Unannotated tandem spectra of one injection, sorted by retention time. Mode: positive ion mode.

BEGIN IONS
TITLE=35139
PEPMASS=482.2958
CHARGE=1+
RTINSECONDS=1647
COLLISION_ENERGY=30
462.1876 95
429.1786 89
332.9148 100
266.2223 87
243.1638 85
65.9338 97
62.9762 89
END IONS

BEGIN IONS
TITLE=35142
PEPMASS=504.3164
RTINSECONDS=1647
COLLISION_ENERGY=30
470.1932 39
441.9565 35
347.1927 36
309.6839 34
280.9207 41
97.0647 39
88.1121 100
END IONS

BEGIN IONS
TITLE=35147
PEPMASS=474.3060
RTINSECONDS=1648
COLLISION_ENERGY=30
217.4043 56
88.1121 100
80.9228 46
END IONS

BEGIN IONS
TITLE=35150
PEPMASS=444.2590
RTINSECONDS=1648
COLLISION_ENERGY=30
300.4955 43
147.6939 36
146.2306 39
92.9910 43
88.9572 46
88.1119 100
59.4916 37
53.5699 39
END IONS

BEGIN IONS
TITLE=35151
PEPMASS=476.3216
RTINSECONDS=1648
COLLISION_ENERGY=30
347.2619 76
319.2918 92
201.1928 71
102.1272 79
88.1121 95
74.0962 95
59.0602 100
END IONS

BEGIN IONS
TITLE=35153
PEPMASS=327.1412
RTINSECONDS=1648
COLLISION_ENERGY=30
252.9350 100
131.9238 83
126.7787 83
85.6232 97
83.2452 88
END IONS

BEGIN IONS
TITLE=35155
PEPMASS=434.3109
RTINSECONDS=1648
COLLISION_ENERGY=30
163.9277 32
88.1121 100
74.0964 58
59.0603 55
END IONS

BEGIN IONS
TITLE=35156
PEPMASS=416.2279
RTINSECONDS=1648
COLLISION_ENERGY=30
211.2088 38
102.1273 46
88.1121 100
69.0524 33
END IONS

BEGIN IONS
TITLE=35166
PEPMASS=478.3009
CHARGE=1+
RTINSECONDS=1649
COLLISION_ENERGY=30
115.0755 67
99.0439 82
97.0647 69
88.1116 61
59.0604 100
58.9793 59
END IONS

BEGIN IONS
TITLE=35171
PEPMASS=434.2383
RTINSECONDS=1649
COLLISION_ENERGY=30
107.1123 65
99.0439 60
97.0646 65
88.1119 100
74.0964 82
59.0605 94
END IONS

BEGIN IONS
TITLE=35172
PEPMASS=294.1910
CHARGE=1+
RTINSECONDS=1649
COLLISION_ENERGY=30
238.4932 100
98.0082 81
79.2790 97
67.1244 88
END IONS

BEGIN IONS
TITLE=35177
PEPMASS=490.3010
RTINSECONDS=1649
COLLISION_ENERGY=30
331.9759 35
149.8399 36
123.0791 52
99.0440 46
88.1120 100
END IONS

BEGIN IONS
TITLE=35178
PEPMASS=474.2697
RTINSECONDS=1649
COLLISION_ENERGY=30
343.5918 54
307.4994 52
169.0858 52
88.1124 100
59.6103 42
59.0606 52
END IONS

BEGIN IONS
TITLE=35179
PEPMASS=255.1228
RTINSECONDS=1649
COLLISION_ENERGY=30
239.2390 54
191.1093 54
167.1078 70
161.8660 57
123.0814 82
111.0437 100
62.9020 68
END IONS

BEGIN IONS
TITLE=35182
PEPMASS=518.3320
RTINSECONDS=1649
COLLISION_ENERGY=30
361.4072 52
144.1219 60
103.0067 50
88.1123 100
59.0604 74
END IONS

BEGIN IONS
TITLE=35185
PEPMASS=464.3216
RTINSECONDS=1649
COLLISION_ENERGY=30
326.3255 80
152.0393 66
122.9655 59
99.0439 77
97.0649 70
88.9896 55
88.1119 100
END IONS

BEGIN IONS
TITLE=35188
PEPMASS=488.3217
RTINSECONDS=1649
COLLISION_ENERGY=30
152.1193 39
123.8771 35
88.1120 100
74.0969 37
62.9784 37
59.0599 47
END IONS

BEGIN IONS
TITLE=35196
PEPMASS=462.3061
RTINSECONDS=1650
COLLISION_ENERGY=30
97.0644 76
88.1121 100
72.8920 45
59.0606 54
END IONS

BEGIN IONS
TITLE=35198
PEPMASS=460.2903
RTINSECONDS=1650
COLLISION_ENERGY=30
393.2285 63
315.9221 71
119.0860 100
102.1278 96
88.1122 80
59.0603 73
END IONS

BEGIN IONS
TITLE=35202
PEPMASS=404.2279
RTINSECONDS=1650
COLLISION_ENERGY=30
319.1243 42
298.2672 42
116.0199 46
88.1122 100
END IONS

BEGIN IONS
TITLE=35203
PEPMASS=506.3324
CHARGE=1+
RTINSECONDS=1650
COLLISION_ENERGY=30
393.4042 55
180.1863 64
113.0600 66
99.0445 77
97.0650 75
90.0006 55
88.1122 100
END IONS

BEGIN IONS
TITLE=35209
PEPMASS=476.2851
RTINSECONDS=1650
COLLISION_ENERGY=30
355.7413 58
195.8526 57
129.0513 63
123.0799 70
97.0644 69
59.0603 100
END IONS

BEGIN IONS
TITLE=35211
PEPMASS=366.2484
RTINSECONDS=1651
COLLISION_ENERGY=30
361.3950 82
321.0750 86
237.2552 100
156.9758 80
121.9130 72
END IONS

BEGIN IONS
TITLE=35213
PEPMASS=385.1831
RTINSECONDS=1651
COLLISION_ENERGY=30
255.1201 68
112.9408 61
109.0645 100
97.0648 79
88.1122 64
80.9748 73
END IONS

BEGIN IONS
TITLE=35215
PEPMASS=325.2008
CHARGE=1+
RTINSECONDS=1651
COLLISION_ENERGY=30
313.2607 68
169.0867 100
101.9223 71
75.8800 73
END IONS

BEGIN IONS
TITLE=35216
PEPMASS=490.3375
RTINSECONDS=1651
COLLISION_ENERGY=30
447.0937 36
404.2084 32
361.3639 33
290.3167 31
181.2077 31
141.0414 31
140.9488 32
88.1121 100
59.0604 59
END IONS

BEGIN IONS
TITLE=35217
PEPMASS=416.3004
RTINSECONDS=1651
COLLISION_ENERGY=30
342.3816 45
99.0439 47
97.0648 51
88.1119 100
74.0961 50
59.0603 87
END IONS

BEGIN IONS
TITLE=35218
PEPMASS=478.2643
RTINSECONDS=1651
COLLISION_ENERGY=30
401.0540 43
152.8923 44
141.8837 41
113.0593 44
99.0436 100
97.0648 84
88.1121 81
59.0607 48
END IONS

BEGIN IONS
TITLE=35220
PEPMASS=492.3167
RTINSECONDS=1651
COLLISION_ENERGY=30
458.1577 61
320.1003 53
243.2777 51
169.0883 59
159.0868 58
99.0432 67
88.1121 100
74.0967 86
END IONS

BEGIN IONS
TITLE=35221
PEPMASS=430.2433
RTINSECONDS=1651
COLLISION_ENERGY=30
209.9190 39
123.0804 37
88.1119 100
64.2299 33
END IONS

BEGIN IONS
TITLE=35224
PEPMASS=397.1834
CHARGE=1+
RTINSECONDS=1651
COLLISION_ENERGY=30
93.2938 78
79.1159 83
63.8553 100
END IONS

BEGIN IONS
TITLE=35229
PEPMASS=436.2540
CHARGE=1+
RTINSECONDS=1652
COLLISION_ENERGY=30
402.7770 78
298.7402 81
99.0440 100
74.0962 99
END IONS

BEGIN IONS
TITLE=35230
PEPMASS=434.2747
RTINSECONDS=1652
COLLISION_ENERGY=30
157.9912 39
129.0642 42
88.1121 100
74.0964 71
59.0602 56
END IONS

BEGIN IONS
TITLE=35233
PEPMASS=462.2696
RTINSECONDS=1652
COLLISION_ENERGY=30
351.4211 43
101.0595 42
99.0441 73
97.0647 49
88.1120 100
75.0866 41
END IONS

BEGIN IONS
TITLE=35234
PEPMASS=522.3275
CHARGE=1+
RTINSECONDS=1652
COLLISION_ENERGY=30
470.1230 83
443.8950 90
271.8424 76
213.2197 74
145.9462 87
123.0806 91
101.0591 96
99.0438 97
97.0646 100
60.0650 79
END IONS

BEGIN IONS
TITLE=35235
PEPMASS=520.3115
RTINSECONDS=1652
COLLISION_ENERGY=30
431.6781 53
102.1288 55
99.0441 99
97.0651 76
88.1121 100
59.0605 60
END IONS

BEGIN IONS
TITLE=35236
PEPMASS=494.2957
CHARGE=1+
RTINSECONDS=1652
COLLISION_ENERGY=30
470.3556 91
372.3764 100
95.0854 100
88.1123 93
END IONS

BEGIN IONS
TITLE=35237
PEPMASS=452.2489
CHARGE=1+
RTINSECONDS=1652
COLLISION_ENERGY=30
283.9436 100
97.8500 82
71.7246 92
58.3178 81
END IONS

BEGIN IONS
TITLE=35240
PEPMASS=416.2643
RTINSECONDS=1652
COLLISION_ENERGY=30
193.0479 33
189.0774 44
102.1275 41
97.0647 42
89.9686 37
88.1121 100
82.0422 31
73.9209 37
73.9159 34
59.0605 31
END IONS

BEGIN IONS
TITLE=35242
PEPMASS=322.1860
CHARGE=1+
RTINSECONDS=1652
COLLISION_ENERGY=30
140.1726 80
124.8657 88
111.0809 84
86.3299 72
60.7693 100
54.5770 76
END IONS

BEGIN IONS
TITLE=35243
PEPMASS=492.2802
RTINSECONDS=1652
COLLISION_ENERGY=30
297.7825 90
250.0524 84
88.8177 100
60.3195 88
END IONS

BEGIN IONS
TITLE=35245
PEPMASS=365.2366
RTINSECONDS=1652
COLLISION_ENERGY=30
137.4812 74
123.0800 84
59.0605 100
END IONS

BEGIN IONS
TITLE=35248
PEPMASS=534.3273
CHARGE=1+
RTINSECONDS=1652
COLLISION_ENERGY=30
329.8206 70
201.0280 65
187.8355 66
88.1116 100
71.0612 58
61.9011 55
END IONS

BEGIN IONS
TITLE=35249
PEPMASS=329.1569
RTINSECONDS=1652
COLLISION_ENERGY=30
255.1210 100
243.9811 80
177.1448 88
160.9925 91
97.0646 95
71.9453 77
END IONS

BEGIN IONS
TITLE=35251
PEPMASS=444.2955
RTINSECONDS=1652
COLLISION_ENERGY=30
178.9886 47
117.6597 38
117.6441 44
102.1536 42
88.1118 100
56.6908 42
END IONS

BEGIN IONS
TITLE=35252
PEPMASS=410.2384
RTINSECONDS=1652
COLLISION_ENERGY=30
357.0491 68
241.3806 64
170.5221 69
123.0806 100
108.2350 65
76.5819 68
70.7892 68
END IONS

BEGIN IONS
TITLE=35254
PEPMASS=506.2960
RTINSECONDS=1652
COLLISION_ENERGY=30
384.2705 34
192.8183 33
123.0809 37
99.0441 47
97.0646 46
88.1121 100
59.0605 50
END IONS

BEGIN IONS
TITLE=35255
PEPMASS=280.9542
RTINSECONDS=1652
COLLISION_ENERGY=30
266.9301 14
104.9920 100
END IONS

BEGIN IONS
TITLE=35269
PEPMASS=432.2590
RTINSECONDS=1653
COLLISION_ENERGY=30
197.7324 27
141.6954 26
88.1120 100
80.5098 29
59.0603 33
50.8861 27
END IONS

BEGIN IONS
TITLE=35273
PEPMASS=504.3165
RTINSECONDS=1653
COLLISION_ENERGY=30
99.0435 61
88.1118 100
64.0103 52
59.0603 68
END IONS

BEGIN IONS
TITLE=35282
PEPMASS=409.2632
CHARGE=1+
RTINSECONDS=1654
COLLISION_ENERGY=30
109.5207 100
END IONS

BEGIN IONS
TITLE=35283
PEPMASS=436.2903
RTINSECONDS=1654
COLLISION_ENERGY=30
321.0027 93
304.1298 84
99.0441 100
78.9930 87
END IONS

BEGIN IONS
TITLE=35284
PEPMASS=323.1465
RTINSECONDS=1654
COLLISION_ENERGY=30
323.1457 100
63.3280 68
END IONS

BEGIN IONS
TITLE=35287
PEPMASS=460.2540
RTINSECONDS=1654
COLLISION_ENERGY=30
184.2341 66
119.0849 72
118.9156 58
88.1120 100
59.0603 67
END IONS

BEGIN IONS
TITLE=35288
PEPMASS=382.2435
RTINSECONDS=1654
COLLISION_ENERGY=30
301.5219 95
179.6738 96
108.0837 100
END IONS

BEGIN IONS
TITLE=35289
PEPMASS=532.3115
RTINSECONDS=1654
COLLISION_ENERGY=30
380.6245 52
217.5612 53
144.6519 50
88.1121 100
85.0770 57
69.8447 52
69.2649 55
61.5327 48
59.0605 55
END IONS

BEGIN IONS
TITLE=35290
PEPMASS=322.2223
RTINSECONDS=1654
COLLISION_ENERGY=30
273.1753 100
213.1574 87
210.1950 78
101.9246 85
END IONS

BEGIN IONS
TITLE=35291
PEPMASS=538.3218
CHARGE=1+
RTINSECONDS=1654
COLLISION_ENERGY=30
462.4861 91
379.1638 84
362.5541 82
354.8107 94
189.3865 91
172.5478 100
160.7858 89
123.7006 86
70.1921 84
68.6309 83
57.5985 79
END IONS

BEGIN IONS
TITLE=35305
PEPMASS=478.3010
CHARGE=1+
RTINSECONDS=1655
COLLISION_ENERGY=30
257.0551 51
140.6322 41
99.0441 100
97.0650 90
88.6201 41
54.5436 46
END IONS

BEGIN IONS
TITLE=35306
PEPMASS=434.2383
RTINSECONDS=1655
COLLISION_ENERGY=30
203.7974 40
202.0043 44
173.9004 47
139.1599 51
97.0647 51
88.9901 54
88.1121 100
74.0963 90
59.0603 58
END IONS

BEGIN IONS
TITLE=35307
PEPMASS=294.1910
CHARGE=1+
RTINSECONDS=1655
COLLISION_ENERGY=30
169.7884 96
123.0801 98
107.8612 92
75.9463 100
END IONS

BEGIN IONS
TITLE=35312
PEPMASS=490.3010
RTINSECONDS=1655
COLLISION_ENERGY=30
275.0388 32
142.8298 29
99.0440 35
88.1119 100
59.0604 40
END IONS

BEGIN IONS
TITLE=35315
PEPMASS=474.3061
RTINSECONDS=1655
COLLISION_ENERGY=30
349.5584 45
175.3917 41
160.5140 40
88.1121 100
62.9576 42
59.0606 40
END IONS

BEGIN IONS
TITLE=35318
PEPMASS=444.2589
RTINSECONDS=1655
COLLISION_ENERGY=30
241.6330 41
218.1367 41
205.5504 48
175.5255 46
169.0871 46
101.5995 38
88.1120 100
61.8157 43
END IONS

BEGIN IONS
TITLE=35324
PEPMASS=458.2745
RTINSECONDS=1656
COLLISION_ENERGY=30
429.2151 55
236.9230 47
130.2355 52
88.1116 100
84.7234 42
76.6324 52
52.5076 45
51.5532 45
END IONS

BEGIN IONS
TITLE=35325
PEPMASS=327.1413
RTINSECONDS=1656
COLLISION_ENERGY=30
135.7259 100
118.7643 83
116.7535 94
78.6995 78
60.6915 76
END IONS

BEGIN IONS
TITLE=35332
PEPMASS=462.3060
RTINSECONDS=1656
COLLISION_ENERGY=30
248.8627 48
225.1850 43
102.1278 48
101.0593 47
99.0439 76
88.1120 100
59.0604 48
END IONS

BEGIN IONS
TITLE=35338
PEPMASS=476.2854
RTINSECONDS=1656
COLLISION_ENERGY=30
268.2648 88
197.6751 84
190.5238 74
175.5098 83
169.0884 97
145.2492 78
75.0084 100
END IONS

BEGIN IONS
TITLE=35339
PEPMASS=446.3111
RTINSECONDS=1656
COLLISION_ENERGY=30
336.2663 20
201.7785 21
97.0647 20
88.1120 100
END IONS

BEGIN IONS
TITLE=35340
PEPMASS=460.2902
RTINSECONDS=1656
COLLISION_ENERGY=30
432.1609 33
324.1867 36
119.0853 43
105.1437 30
102.1276 40
88.1120 100
END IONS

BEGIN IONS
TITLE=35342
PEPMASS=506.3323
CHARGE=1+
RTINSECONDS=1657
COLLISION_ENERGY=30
313.8611 40
178.7803 34
152.1777 40
136.9657 31
99.8845 33
97.0650 63
88.1120 100
59.0600 34
END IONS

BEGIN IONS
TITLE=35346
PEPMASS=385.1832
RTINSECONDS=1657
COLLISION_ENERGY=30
382.4223 42
164.0814 41
134.1564 42
123.0801 55
123.0416 62
97.0650 100
END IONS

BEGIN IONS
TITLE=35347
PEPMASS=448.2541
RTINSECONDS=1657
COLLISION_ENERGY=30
192.0037 22
99.0440 28
88.1116 100
END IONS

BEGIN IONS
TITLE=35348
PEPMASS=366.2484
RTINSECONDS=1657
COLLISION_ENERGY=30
235.2360 100
177.3214 89
74.0801 85
END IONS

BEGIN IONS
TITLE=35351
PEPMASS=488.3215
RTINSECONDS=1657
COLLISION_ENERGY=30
255.8960 49
101.9136 42
88.1122 100
86.3376 45
END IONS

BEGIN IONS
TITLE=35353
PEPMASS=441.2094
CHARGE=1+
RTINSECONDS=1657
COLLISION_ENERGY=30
438.7046 87
430.8691 100
430.4558 95
399.6909 86
123.0408 97
85.0379 92
50.0753 88
END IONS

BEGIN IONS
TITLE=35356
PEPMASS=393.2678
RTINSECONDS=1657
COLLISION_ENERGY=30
335.4767 64
317.8796 64
235.6021 62
185.1927 64
74.4798 58
66.4557 64
65.6608 56
59.0604 100
54.5229 59
END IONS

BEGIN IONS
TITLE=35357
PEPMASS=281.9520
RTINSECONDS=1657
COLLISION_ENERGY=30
150.2545 17
145.8795 17
116.1729 18
104.9923 100
87.9924 16
END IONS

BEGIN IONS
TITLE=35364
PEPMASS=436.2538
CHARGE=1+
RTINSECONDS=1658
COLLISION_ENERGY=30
99.0439 100
92.0724 69
74.0964 91
57.9006 73
END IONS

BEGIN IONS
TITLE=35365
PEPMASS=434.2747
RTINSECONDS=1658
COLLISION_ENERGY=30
113.0599 59
97.0649 85
88.1120 100
74.0963 76
END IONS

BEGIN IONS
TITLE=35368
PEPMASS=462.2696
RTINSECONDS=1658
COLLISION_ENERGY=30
115.0748 63
101.0597 38
99.0441 45
88.1120 100
80.0967 36
END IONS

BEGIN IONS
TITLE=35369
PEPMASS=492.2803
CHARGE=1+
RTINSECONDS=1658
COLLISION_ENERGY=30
169.9088 73
113.0595 78
99.0436 72
88.1121 100
59.0603 89
END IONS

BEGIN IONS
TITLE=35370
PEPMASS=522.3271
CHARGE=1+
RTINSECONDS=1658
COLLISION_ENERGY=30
351.6217 79
216.6734 78
135.2070 91
100.4691 78
97.0648 100
80.8905 78
76.1222 90
65.3402 73
59.0601 87
END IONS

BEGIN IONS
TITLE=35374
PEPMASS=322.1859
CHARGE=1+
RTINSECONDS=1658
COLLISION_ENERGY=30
130.4445 81
114.1539 83
112.2617 84
100.8190 94
84.5251 90
73.2268 100
51.1629 82
END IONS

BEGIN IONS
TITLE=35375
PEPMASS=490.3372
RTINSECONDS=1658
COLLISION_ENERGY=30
369.3704 37
123.0798 44
99.0435 44
97.0645 41
89.1229 37
88.1119 100
59.0602 77
END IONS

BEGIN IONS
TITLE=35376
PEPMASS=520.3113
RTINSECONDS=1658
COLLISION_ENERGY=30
102.7824 52
95.1175 59
88.1119 100
87.3813 57
63.8406 54
60.8185 55
60.7165 47
END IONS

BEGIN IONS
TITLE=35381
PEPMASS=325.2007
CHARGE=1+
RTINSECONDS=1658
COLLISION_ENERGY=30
73.1209 100
END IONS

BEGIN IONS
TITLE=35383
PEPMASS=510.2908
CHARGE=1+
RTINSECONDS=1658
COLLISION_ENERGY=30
205.9094 74
149.9348 100
100.0438 77
92.9657 79
END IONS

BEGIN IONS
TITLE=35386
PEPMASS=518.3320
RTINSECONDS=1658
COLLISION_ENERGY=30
234.9397 48
99.0442 64
88.1118 100
82.0225 46
76.0607 51
72.9864 47
59.0602 60
END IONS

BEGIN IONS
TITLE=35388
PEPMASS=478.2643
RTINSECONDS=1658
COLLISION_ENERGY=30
312.9544 70
115.0753 100
113.0594 99
99.0441 92
97.0646 74
88.1121 74
52.9503 66
END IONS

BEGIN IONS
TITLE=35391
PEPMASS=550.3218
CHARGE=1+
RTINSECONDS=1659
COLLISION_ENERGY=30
134.5390 90
97.0650 100
65.5372 89
63.2688 87
59.3910 91
END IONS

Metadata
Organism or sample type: Caenorhabditis elegans
MS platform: Thermo Orbitrap ID-X Tribrid
Genotype: wild type
Material: whole worms (day 1 adults)
Medium: NGM plates with OP50, 51 mM NaCl
Method: positive mode lipidomics, C18
Time: day 1 adult
This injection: sample source: C.Elegans tissue
Project: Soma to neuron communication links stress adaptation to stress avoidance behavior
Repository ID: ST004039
